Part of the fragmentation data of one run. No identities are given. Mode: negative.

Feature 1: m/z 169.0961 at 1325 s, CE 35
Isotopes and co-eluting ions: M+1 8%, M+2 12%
mz: [71.0119, 94.9911, 125.0954, 142.1220, 147.9379, 150.9363, 169.0963]
RelativeIntensity: [85, 73, 137, 101, 69, 80, 999]

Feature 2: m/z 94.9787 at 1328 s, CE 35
mz: [76.9681, 94.9787]
RelativeIntensity: [999, 871]

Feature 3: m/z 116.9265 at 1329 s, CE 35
mz: [59.0122, 60.9914, 72.9679, 73.0276, 74.9920, 99.0064, 99.9238, 116.9265]
RelativeIntensity: [38, 501, 166, 248, 34, 21, 206, 999]

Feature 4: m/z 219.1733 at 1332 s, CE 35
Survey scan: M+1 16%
mz: [219.0922, 219.1734, 219.2670]
RelativeIntensity: [11, 999, 10]

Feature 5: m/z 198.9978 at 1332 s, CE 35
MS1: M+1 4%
mz: [58.9922, 68.9939, 78.9573, 128.9948, 146.9853, 154.9578]
RelativeIntensity: [202, 279, 68, 999, 146, 127]

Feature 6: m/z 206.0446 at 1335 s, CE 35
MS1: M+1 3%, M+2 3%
mz: [74.9919, 79.9554, 166.0521, 188.9371]
RelativeIntensity: [76, 58, 999, 59]

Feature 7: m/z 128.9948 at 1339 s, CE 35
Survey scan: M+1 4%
mz: [58.9921, 68.9939, 85.0274, 128.9947]
RelativeIntensity: [783, 669, 109, 999]

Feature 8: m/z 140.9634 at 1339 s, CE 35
mz: [56.9940, 74.9919, 75.9927]
RelativeIntensity: [48, 999, 54]

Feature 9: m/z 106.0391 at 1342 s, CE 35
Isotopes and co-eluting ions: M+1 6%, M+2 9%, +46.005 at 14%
mz: [64.0177, 65.0129, 106.0390]
RelativeIntensity: [102, 203, 999]

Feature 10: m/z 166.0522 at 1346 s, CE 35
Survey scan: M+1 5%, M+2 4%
mz: [60.9913, 68.9939, 79.9554, 80.9633, 122.9654, 140.9759, 166.0521]
RelativeIntensity: [15, 89, 360, 27, 33, 21, 999]

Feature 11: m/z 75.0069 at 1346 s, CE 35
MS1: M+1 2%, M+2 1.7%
mz: [61.5827, 62.0859, 62.4288, 72.9912, 73.0278, 73.0691, 75.0069]
RelativeIntensity: [19, 19, 18, 55, 27, 18, 999]

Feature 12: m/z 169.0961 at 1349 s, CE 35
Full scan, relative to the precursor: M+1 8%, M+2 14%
mz: [71.0120, 94.9912, 125.0951, 150.9360, 152.1066, 169.0960]
RelativeIntensity: [123, 50, 145, 94, 52, 999]

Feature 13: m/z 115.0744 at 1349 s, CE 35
mz: [59.0120, 68.9940, 70.8887, 71.0120, 71.0482, 72.0155, 74.9918, 99.9247, 115.0744]
RelativeIntensity: [126, 107, 63, 999, 190, 65, 182, 59, 624]

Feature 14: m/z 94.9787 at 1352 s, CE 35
mz: [76.9681, 94.9787]
RelativeIntensity: [999, 831]

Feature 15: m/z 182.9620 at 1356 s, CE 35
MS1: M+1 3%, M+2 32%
mz: [112.9591, 182.9618]
RelativeIntensity: [999, 74]

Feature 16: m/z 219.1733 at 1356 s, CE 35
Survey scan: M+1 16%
mz: [219.0768, 219.0989, 219.1284, 219.1734, 219.2583]
RelativeIntensity: [5, 7, 9, 999, 13]

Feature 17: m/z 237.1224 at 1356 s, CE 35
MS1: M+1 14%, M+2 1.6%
mz: [59.0118, 62.9957, 78.9567, 142.8831, 166.0522, 186.0681, 193.1329, 237.1223]
RelativeIntensity: [21, 15, 23, 22, 179, 22, 134, 999]

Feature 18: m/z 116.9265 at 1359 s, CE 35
mz: [59.0120, 60.9914, 72.9679, 73.0276, 74.9918, 76.8896, 90.0080, 99.9237, 116.9265]
RelativeIntensity: [45, 506, 156, 218, 44, 23, 27, 140, 999]

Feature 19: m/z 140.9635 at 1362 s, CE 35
mz: [56.9940, 74.9919, 75.9926]
RelativeIntensity: [64, 999, 77]

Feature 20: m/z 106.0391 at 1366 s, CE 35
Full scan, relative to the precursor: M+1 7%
mz: [65.0128, 103.9181, 106.0391]
RelativeIntensity: [175, 358, 999]

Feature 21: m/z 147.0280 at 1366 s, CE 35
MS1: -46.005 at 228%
mz: [61.9865, 85.0274, 106.0251, 147.0269]
RelativeIntensity: [340, 289, 339, 999]

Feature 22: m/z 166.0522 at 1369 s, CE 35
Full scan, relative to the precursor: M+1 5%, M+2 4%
mz: [68.9939, 79.9554, 80.9632, 122.9654, 140.9758, 166.0521]
RelativeIntensity: [65, 344, 29, 32, 20, 999]

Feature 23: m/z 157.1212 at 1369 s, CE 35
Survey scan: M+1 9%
mz: [90.9694, 113.0587, 134.9707, 157.1213]
RelativeIntensity: [678, 46, 54, 999]

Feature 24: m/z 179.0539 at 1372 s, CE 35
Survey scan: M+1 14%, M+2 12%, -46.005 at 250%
mz: [57.9623, 80.9364, 87.0071, 94.9913, 134.9710, 161.0435, 179.0550]
RelativeIntensity: [316, 283, 999, 744, 769, 708, 639]

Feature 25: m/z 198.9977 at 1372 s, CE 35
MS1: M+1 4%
mz: [58.9921, 68.9939, 128.9947, 146.9852, 154.9576]
RelativeIntensity: [211, 250, 999, 141, 53]

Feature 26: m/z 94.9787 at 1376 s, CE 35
mz: [76.9681, 94.9786]
RelativeIntensity: [999, 583]

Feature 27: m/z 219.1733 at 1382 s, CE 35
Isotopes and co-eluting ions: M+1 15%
mz: [133.0636, 147.0795, 161.0950, 219.1734]
RelativeIntensity: [32, 14, 6, 999]

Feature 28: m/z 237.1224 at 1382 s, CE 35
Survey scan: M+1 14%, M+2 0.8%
mz: [61.9865, 84.0894, 85.9263, 111.8708, 121.9858, 138.8525, 166.0522, 193.1327, 237.1224]
RelativeIntensity: [44, 12, 11, 12, 11, 12, 199, 153, 999]

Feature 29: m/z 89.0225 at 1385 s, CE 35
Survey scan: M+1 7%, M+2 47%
mz: [59.0122, 71.0119, 73.0098, 89.0225]
RelativeIntensity: [35, 33, 50, 999]

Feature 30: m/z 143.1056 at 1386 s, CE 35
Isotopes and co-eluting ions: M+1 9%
mz: [72.0665, 73.0276, 78.9981, 99.0431, 99.9237, 111.8780, 138.0697, 143.1056]
RelativeIntensity: [52, 52, 72, 99, 97, 47, 49, 999]

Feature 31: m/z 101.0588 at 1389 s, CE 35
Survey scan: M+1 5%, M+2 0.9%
mz: [56.9941, 60.9914, 61.9866, 101.0588]
RelativeIntensity: [999, 486, 41, 963]

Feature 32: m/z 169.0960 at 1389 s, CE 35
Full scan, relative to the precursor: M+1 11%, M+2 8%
mz: [69.8968, 71.0120, 82.0279, 125.0951, 140.0695, 158.9791, 169.0960]
RelativeIntensity: [30, 84, 30, 107, 38, 36, 999]

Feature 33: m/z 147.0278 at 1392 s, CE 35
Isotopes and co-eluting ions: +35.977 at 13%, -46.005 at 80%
mz: [59.0119, 61.9866, 72.9909, 87.0064, 147.0270]
RelativeIntensity: [502, 769, 360, 669, 999]

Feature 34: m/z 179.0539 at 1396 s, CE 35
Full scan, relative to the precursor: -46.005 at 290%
mz: [71.0119, 87.0068, 94.9905, 95.0438, 157.8700, 161.0433, 164.9971, 179.0534]
RelativeIntensity: [523, 999, 513, 405, 478, 540, 440, 764]

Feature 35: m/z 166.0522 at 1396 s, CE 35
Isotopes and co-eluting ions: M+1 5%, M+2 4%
mz: [68.9939, 79.9554, 80.9632, 166.0521]
RelativeIntensity: [56, 351, 26, 999]

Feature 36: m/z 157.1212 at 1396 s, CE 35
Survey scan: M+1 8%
mz: [63.9594, 90.9692, 113.0587, 157.1211]
RelativeIntensity: [17, 74, 86, 999]

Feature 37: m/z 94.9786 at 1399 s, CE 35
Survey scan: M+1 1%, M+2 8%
mz: [76.9681, 94.9786]
RelativeIntensity: [999, 622]

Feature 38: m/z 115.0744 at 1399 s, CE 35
mz: [56.9360, 59.0123, 68.9941, 71.0120, 71.0485, 88.9886, 94.1192, 105.8917, 115.0744]
RelativeIntensity: [44, 71, 123, 999, 183, 55, 69, 59, 712]

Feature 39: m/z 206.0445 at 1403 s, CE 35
mz: [79.9554, 166.0522]
RelativeIntensity: [70, 999]

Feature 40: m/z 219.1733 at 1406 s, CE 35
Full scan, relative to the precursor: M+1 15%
mz: [133.0636, 219.1733]
RelativeIntensity: [6, 999]

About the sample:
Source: Mus musculus
MS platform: Thermo Q Exactive Orbitrap
This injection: time: embryonic day 18; health: normal pregnancy (euglycemic); genotype: wild type dam; material: fetal brain; treatment: 13C-glucose infusion of dam for 3 hours; chromatography: HILIC; SeQuant ZIC-HILIC (150 x 2.1mm,5um)
Title: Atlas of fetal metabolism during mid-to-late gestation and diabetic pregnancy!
